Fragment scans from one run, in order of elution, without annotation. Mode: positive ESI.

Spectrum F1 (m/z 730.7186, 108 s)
m/z|Relative
274.873|100
122.925|73
206.886|31
258.899|30
190.912|26
290.847|21
410.846|5
638.509|4
147.955|4
668.299|3
534.036|3
169.153|3
70.994|3

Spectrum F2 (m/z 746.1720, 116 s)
m/z|Relative
233.982|100
275.992|26
215.971|23
131.049|16
378.024|13
185.961|12
149.059|10
294.003|9
400.046|8
364.024|8
382.033|6
460.068|6
201.956|6
173.961|5
219.983|5
287.992|4
352.021|4
231.967|4
203.972|4
280.003|3
298.015|3
121.066|3
289.000|2
131.034|2
339.061|2
189.956|2

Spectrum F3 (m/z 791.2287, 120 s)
m/z|Relative
295.049|100
355.071|37
611.164|32
313.060|32
791.229|30
415.093|21
271.048|19
433.103|17
253.037|16
747.465|13
431.105|10
274.043|9
331.070|8
471.988|8
349.278|7
99.910|6
59.039|5

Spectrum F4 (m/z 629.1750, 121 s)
m/z|Relative
295.049|100
313.059|30
355.070|22
271.048|19
433.101|18
253.038|17
415.090|8
235.029|6
373.082|6
331.071|3
405.123|3
295.297|2
567.174|2
269.069|2
137.162|2

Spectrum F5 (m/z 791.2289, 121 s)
m/z|Relative
295.049|100
611.164|29
313.059|29
355.070|25
791.229|20
415.093|20
271.047|17
253.038|17
433.102|10
335.385|8
431.103|8
325.060|6
274.043|6
335.350|6
746.425|4
251.059|4
583.289|4
371.101|4
334.065|4
423.097|4
305.849|4
266.301|4
739.502|4
84.031|3
107.881|3
219.809|3
87.931|3

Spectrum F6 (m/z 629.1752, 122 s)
m/z|Relative
295.049|100
313.059|26
355.070|17
253.038|17
271.048|17
433.102|15
415.092|10
335.347|5
335.385|5
235.029|4
405.124|3
552.620|2
82.928|2

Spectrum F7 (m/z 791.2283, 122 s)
m/z|Relative
295.049|100
611.164|30
313.059|28
791.227|24
355.069|24
253.038|22
271.049|20
415.091|13
433.102|12
431.103|9
235.029|7
274.045|5
475.110|5
718.674|4
90.975|4
456.361|4
200.215|4

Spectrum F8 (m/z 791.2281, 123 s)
m/z|Relative
295.049|100
611.162|25
791.228|20
313.059|16
253.038|16
355.069|15
271.049|14
335.359|11
335.411|10
295.080|10
431.107|9
415.092|9
746.326|6
82.931|6
746.442|6
318.058|5
88.929|5
63.985|4
82.938|4
60.051|4
68.063|4

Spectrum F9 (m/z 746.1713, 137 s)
m/z|Relative
233.982|100
275.992|24
215.972|23
131.049|20
378.024|12
185.961|12
294.003|9
400.044|8
382.034|8
364.025|8
460.065|7
149.060|6
201.956|5
173.961|5
203.971|4
287.993|4
231.966|4
261.992|3
237.993|3
336.029|3
219.983|3
298.014|2
280.003|2
289.000|2

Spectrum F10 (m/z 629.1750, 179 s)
m/z|Relative
295.049|100
313.059|22
253.038|17
271.049|15
433.102|14
355.069|12
415.091|6
335.374|5
235.028|5
269.069|2
405.123|2
335.338|2
549.140|2
528.842|2

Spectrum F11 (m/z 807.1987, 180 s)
m/z|Relative
311.021|100
413.052|22
371.043|18
335.327|16
369.062|15
431.061|14
378.026|11
323.019|11
379.030|9
275.990|7
447.073|7
335.285|6
424.393|6
135.081|6
335.193|5
198.840|5

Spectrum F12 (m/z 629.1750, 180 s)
m/z|Relative
295.049|100
313.059|22
253.038|16
271.049|14
355.070|12
433.102|12
415.092|7
235.027|4
405.123|3
567.176|2
387.112|2

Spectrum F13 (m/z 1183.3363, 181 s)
m/z|Relative
311.021|100
431.064|37
807.199|30
371.043|26
627.137|21
413.052|17
369.062|15
378.026|14
447.072|13
323.021|11
310.014|11
379.028|6
341.031|6
430.056|6
275.994|5
343.048|5
329.030|4
368.057|4
135.080|3
325.036|3
168.833|3
491.086|3
412.041|3
153.996|3
314.865|3
235.924|3
98.005|2
120.839|2

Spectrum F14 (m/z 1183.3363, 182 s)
m/z|Relative
311.021|100
431.063|47
371.043|32
807.201|25
627.137|24
413.052|21
378.025|17
369.062|13
275.991|11
430.057|8
412.046|8
379.028|8
447.074|8
341.031|8
310.015|7
323.021|7
267.031|5
645.158|5
1033.146|5
995.885|4
1179.394|4
421.094|4
1162.749|4
403.084|4
720.096|4
329.033|4
346.349|4
343.046|3

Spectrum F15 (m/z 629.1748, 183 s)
m/z|Relative
295.049|100
313.059|26
253.039|21
271.048|19
355.070|13
433.101|13
415.089|7
235.029|5
373.081|4
405.122|3
269.070|2
567.175|2

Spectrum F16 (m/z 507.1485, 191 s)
m/z|Relative
507.148|100
327.084|25
203.052|10
335.366|7
131.049|6
149.060|5
335.407|4
250.116|3
157.865|3
82.923|3
82.919|3
179.070|3
186.950|2
73.085|2
60.962|2

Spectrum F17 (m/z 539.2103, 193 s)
m/z|Relative
539.210|100
369.115|94
335.375|10
424.469|5
187.186|4
416.878|4
82.979|3

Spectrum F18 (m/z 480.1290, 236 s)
m/z|Relative
480.129|100
179.070|15
180.073|11
121.029|11
328.118|10
207.089|7
122.032|5
178.086|3
342.095|3
208.097|2
98.060|2
335.346|1
197.081|1
266.073|1
284.084|1
198.085|1
190.086|1
151.075|1
335.381|1
161.084|1
360.108|1
161.061|1
218.097|1
170.911|1
212.031|1

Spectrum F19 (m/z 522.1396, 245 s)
m/z|Relative
522.139|100
280.060|17
131.049|14
436.102|10
163.075|8
384.108|8
370.128|8
87.045|6
132.053|6
137.060|5
249.099|5
164.079|4
298.070|4
220.096|4
121.029|3
138.063|2
402.118|1
284.091|1
342.137|1
147.044|1
179.070|1
163.063|1
179.034|1
316.081|1
335.348|1
409.406|1
162.055|1
103.054|1

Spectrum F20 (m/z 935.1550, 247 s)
m/z|Relative
403.033|100
695.070|99
505.066|75
415.033|59
815.114|58
385.023|57
433.043|42
487.054|41
445.045|23
421.043|15
427.036|13
746.281|11
397.022|11
469.046|11
677.063|11
335.346|9
451.034|9
440.970|8
493.690|8
180.852|8
335.313|8
391.454|7
217.244|7
72.913|6

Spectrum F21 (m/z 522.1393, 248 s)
m/z|Relative
522.139|100
280.060|14
436.103|12
370.128|7
249.099|5
87.045|4
298.071|3
163.039|3
220.096|3
384.108|3
402.116|2
121.028|2
164.043|2
284.091|1
131.049|1
162.054|1
163.062|1
164.070|1
149.060|1
119.920|1
372.109|1
234.886|1
134.060|1
374.924|1
167.071|1
235.225|1
184.103|1

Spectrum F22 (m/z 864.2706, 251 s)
m/z|Relative
864.270|100
328.119|26
650.189|16
668.190|8
846.259|7
338.680|6
262.179|4
621.101|4
311.382|4
62.947|3

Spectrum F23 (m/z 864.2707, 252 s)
m/z|Relative
864.270|100
328.118|26
650.183|13
846.260|8
668.196|5
747.689|4
597.753|3
543.159|3
207.089|3
697.806|3
282.843|3
164.963|2
108.975|2

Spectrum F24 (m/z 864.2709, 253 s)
m/z|Relative
864.270|100
328.117|22
650.187|19
668.201|8
846.263|6
820.263|4
301.005|3
522.682|3
65.042|3
155.076|3
263.832|3
726.239|3
464.473|3
246.192|2
121.028|2

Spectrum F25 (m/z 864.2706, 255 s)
m/z|Relative
864.271|100
328.118|30
650.186|17
846.259|9
668.200|7
747.393|5
207.090|3
440.330|3
337.291|3
116.914|2
126.955|2

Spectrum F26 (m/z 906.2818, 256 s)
m/z|Relative
906.281|100
692.195|19
370.129|16
674.150|11
306.076|11
288.066|8
444.106|6
888.272|6
710.197|5
179.070|5
324.087|5
746.289|5
335.394|4
768.237|4
597.369|3
121.028|3
278.729|3
365.700|3
168.195|3
77.112|3
639.273|3
88.024|3

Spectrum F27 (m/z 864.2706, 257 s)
m/z|Relative
864.270|100
328.118|31
650.187|16
668.195|10
846.267|8
747.637|7
159.180|4
222.200|4
132.176|3
67.924|3

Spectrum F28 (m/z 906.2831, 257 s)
m/z|Relative
906.281|100
370.129|21
692.183|11
674.147|11
710.185|10
306.076|9
324.085|8
888.264|7
444.105|6
548.120|4
121.028|4
205.957|4
301.669|3
288.067|3
134.933|3

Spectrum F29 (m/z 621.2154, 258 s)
m/z|Relative
621.209|100
261.099|16
232.070|12
233.078|10
131.049|8
82.916|6
121.029|6
335.372|6
85.029|5
298.722|5
203.053|5
301.158|4
93.071|4
212.118|4

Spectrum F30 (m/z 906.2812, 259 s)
m/z|Relative
906.280|100
692.194|20
370.129|19
306.076|7
710.206|6
288.065|5
444.107|5
888.275|5
324.085|4
121.029|4
179.070|3
315.219|3
844.295|3
841.795|3
870.245|2
404.174|2
674.154|2
264.082|2
594.266|2
346.820|2
256.193|2
82.918|2
75.098|2

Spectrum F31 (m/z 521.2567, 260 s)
m/z|Relative
521.257|100
181.049|31
431.188|11
161.060|9
179.070|7
163.039|5
323.112|5
163.075|4
131.049|4
133.065|3
325.091|3
345.095|2
127.039|2
151.075|2
199.060|2
86.060|1
81.071|1
327.083|1
95.049|1
137.060|1
109.065|1
203.069|1
121.064|1
181.084|1
151.040|1
149.059|1
177.055|1
325.127|1

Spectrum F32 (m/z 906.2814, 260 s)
m/z|Relative
906.281|100
370.128|21
692.197|19
710.202|8
444.109|7
306.076|7
324.086|7
179.070|5
121.029|4
747.600|4
888.279|3
162.055|3
288.065|3
862.296|3
203.794|2
211.169|2
258.708|2
83.111|2
163.062|2
105.022|2
62.996|2

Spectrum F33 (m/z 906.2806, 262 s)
m/z|Relative
906.281|100
370.128|23
692.196|19
306.076|10
710.210|7
444.106|7
121.028|6
324.086|5
179.070|4
888.267|4
288.065|3
606.161|3
249.100|2
844.282|2
548.152|2
162.054|2
220.097|2
250.108|1
87.045|1
608.028|1
886.578|1
450.114|1
674.156|1
622.897|1
446.449|1
692.083|1

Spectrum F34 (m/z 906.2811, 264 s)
m/z|Relative
906.281|100
370.129|21
692.197|18
306.076|8
710.206|8
888.270|8
444.107|7
324.087|7
288.065|4
121.028|4
179.069|2
250.106|2
414.985|2
205.166|2
150.833|2
218.745|2
258.126|2
66.051|2
100.116|2
68.088|2

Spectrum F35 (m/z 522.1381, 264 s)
m/z|Relative
522.140|100
163.039|31
164.042|17
436.102|12
280.060|12
370.129|7
87.045|5
249.099|3
308.083|3
220.097|3
179.070|3
180.074|2
284.092|2
298.071|2
307.081|2
326.096|2
181.050|2
121.028|2
402.119|1
325.093|1
161.060|1
384.106|1
370.089|1
232.098|1
182.053|1
193.158|1
162.053|1
250.108|1

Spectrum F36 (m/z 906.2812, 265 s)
m/z|Relative
906.281|100
370.128|23
692.197|17
306.075|10
710.207|7
324.087|6
444.108|6
888.270|6
288.065|5
121.029|3
179.070|3
249.100|3
844.279|2
250.107|2
606.157|1
870.255|1
450.118|1
369.120|1
220.096|1
232.096|1
548.157|1
284.090|1
162.055|1
87.044|1
650.188|1
468.128|1
163.063|1
862.277|1

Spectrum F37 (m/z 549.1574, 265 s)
m/z|Relative
549.155|100
353.084|21
207.138|14
219.061|9
531.142|7
131.049|6
163.039|5
121.028|5
335.071|5
179.070|4
401.191|3
114.091|3
179.088|3

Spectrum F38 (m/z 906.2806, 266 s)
m/z|Relative
906.281|100
370.128|18
692.195|18
306.076|10
888.265|7
324.086|6
444.109|6
710.208|5
121.029|4
288.066|3
232.096|2
747.595|2
844.284|2
468.127|2
450.118|2
250.108|2
179.070|2
249.100|2
533.311|2
161.060|1

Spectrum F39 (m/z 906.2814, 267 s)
m/z|Relative
906.279|100
692.196|22
370.127|17
710.207|9
888.261|8
306.074|7
232.097|7
324.086|7
288.064|5
179.070|5
121.029|4
383.228|4
510.780|4
196.244|4
163.037|4
244.766|4
323.053|4
129.070|4
123.964|3

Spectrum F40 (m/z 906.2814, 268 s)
m/z|Relative
906.281|100
692.197|22
370.128|18
710.206|11
306.076|8
232.097|8
324.086|7
888.269|7
121.028|5
444.109|5
179.070|3
288.065|3
582.765|2
844.282|2
146.061|2
162.859|2
259.029|2
576.875|2
136.884|2
109.133|2

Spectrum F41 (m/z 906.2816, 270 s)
m/z|Relative
906.281|100
370.128|24
692.198|19
306.076|11
324.086|9
710.206|9
444.108|7
888.267|7
121.028|6
288.065|5
179.070|3
250.107|2
870.255|2
249.100|2
606.161|2
468.129|2
220.097|2
844.283|1
162.055|1
862.287|1
284.093|1
450.119|1
370.176|1
145.052|1
87.045|1
146.060|1
462.122|1
624.174|1

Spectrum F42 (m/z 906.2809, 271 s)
m/z|Relative
906.280|100
692.198|20
370.129|20
306.074|11
444.108|9
324.087|7
710.208|6
888.265|5
288.065|5
179.070|4
747.613|4
162.054|3
404.764|2
121.028|2
655.638|2

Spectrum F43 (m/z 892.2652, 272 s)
m/z|Relative
660.171|100
678.181|77
696.192|63
534.139|41
472.139|36
516.129|33
892.265|27
874.252|24
356.113|21
616.183|4
642.160|4
636.171|4
614.167|3
634.192|3
856.254|2
236.091|2
576.146|2

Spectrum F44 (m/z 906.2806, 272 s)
m/z|Relative
906.280|100
692.194|21
232.097|18
370.128|11
548.152|10
710.204|7
587.734|6
537.226|6
72.036|5
62.913|5
96.044|5

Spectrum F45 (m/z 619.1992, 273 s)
m/z|Relative
619.195|100
201.037|53
329.065|23
409.111|21
232.070|20
185.042|18
395.077|14
231.063|14
383.076|13
299.055|13
413.086|13
353.066|11
431.097|9
121.029|9
249.073|8
93.071|6

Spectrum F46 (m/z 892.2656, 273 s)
m/z|Relative
660.171|100
678.180|65
696.194|55
892.265|40
534.139|38
472.140|30
516.127|27
874.254|20
356.114|16
636.174|7
642.159|6
461.315|4
616.183|4
80.114|4

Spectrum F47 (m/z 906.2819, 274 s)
m/z|Relative
906.281|100
232.097|20
692.195|15
370.128|12
306.077|7
710.215|5
888.274|5
179.070|4
548.159|4
121.029|4
288.065|4
146.060|3
111.053|3
172.813|2
447.428|2
196.187|2
69.932|2
77.045|2

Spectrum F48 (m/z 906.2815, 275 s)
m/z|Relative
906.280|100
692.195|20
370.128|17
306.076|9
710.212|8
888.268|6
288.065|5
324.089|4
450.116|4
249.099|3
179.070|3
121.029|3
444.110|3
548.152|2
856.328|2
468.121|2
232.097|2
144.044|2
107.133|2
74.992|1
66.029|1

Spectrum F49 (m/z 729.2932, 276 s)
m/z|Relative
729.294|100
515.211|29
533.220|27
339.125|4
711.277|3
545.199|3
622.473|2
451.133|2
167.069|2
544.742|2
560.477|2
671.391|2
77.081|2

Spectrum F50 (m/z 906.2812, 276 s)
m/z|Relative
906.279|100
692.193|15
710.205|12
370.130|9
888.260|7
444.109|6
548.152|6
306.075|5
746.204|5
637.850|4
288.062|4
393.313|4
394.144|3
291.827|3
352.874|3
634.955|3
581.094|3
82.912|3
121.028|3
237.032|3
138.992|3

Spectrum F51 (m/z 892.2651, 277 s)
m/z|Relative
660.171|100
678.181|76
696.191|51
534.139|38
472.139|35
516.129|30
874.256|26
356.113|24
892.263|23
218.081|8
616.176|6
634.192|5
642.156|4
284.091|4
576.149|4
747.570|3
161.060|3
235.084|3
236.092|3
614.171|3
856.239|3
636.175|2

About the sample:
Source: Vitex agnus-castus
Instrument: Orbitrap Fusion
Setting: botanical garden, adult live plants
Material: leaf
Data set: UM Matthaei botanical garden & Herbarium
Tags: Plant peptides
Repository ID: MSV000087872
